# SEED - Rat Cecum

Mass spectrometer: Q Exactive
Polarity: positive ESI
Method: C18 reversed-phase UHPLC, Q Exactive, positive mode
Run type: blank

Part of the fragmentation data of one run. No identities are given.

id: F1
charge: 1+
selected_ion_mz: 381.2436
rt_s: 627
mzs: [381.243, 283.909, 149.848, 145.042, 139.174]
intensities: [100, 6, 5, 6, 6]

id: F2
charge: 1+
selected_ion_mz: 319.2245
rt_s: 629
mzs: [319.224, 272.855, 270.279, 254.847, 213.904, 143.821, 88.076]
intensities: [100, 12, 12, 8, 6, 5, 7]

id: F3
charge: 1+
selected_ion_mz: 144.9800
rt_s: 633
mzs: [144.982, 121.966, 103.956, 62.929]
intensities: [4, 100, 12, 18]

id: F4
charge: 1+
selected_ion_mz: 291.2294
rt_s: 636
mzs: [291.228, 271.865, 171.941, 128.138, 107.974, 76.912, 62.985]
intensities: [100, 8, 7, 7, 6, 6, 5]

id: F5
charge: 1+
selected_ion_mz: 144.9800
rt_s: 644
mzs: [144.982, 121.966, 103.956, 62.929]
intensities: [3, 100, 13, 18]

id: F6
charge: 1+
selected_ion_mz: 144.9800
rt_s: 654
mzs: [144.982, 121.966, 103.955, 62.929]
intensities: [4, 100, 11, 16]

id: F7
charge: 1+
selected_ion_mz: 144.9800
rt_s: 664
mzs: [144.983, 121.966, 103.955, 62.929]
intensities: [4, 100, 11, 17]

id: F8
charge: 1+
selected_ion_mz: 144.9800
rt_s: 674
mzs: [121.966, 103.955, 62.929]
intensities: [100, 13, 18]

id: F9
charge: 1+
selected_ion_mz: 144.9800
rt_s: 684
mzs: [121.966, 103.956, 62.929]
intensities: [100, 14, 21]

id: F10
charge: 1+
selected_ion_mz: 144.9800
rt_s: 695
mzs: [121.966, 103.956, 62.929]
intensities: [100, 12, 17]

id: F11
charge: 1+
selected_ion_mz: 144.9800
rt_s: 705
mzs: [144.982, 121.966, 103.956, 62.930]
intensities: [4, 100, 11, 18]

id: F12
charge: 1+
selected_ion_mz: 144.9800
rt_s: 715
mzs: [121.966, 103.955, 62.929]
intensities: [100, 14, 20]
